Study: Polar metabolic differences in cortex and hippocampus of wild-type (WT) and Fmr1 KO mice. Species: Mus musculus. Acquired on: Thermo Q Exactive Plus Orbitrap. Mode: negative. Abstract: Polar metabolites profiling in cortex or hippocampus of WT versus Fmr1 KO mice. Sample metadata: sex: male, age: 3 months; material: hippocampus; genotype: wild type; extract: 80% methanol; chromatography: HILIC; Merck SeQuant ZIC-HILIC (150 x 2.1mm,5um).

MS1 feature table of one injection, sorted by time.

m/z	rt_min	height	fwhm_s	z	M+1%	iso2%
294.055	5.30	5.2e4	14	-	-	-
269.979	5.33	2.7e5	22	-	-	-
271.975	5.33	1.2e5	20	1	24	-
203.103	5.33	1.2e5	28	-	-	-
187.029	5.33	1.0e5	14	-	-	-
172.986	5.33	1.0e5	20	-	-	-
197.005	5.33	6.3e4	19	-	-	-
92.024	5.35	4.4e5	26	-	-	-
83.024	5.35	4.0e5	4	-	-	-
131.090	5.35	3.2e5	30	-	-	-
171.067	5.35	1.6e5	6	-	-	-
163.061	5.35	1.6e5	6	-	-	-
121.051	5.35	1.6e5	4	-	-	-
120.055	5.35	1.5e5	6	-	-	-
159.066	5.35	1.2e5	7	-	-	-
123.055	5.35	1.0e5	7	-	-	-
82.040	5.35	1.0e5	6	-	-	-
137.034	5.35	7.7e4	7	-	-	-
289.038	5.35	6.8e4	29	-	-	-
251.104	5.35	4.0e4	11	-	-	-
134.046	5.38	3.2e5	6	-	-	-
298.990	5.38	1.5e5	4	-	-	-
686.142	5.38	1.4e5	54	-	-	-
172.957	5.38	1.4e5	21	-	-	-
114.023	5.38	1.4e5	18	-	-	-
222.011	5.38	1.2e5	4	-	-	-
306.058	5.38	1.2e5	4	-	-	-
364.107	5.38	8.2e4	3	-	-	-
133.030	5.38	6.8e4	16	-	-	-
232.924	5.38	6.6e4	4	-	-	-
925.718	5.38	6.3e4	17	-	-	-
257.083	5.38	5.8e4	12	-	-	-
96.976	5.38	5.7e4	85	-	-	-
360.072	5.38	4.7e4	26	-	-	-
295.228	5.38	4.7e4	4	-	-	-
226.968	5.38	4.3e4	20	-	-	-
192.997	5.40	3.1e5	23	-	-	-
289.986	5.40	8.2e4	4	-	-	-
192.001	5.40	7.6e4	26	-	-	-
72.992	5.40	4.7e4	13	-	-	-
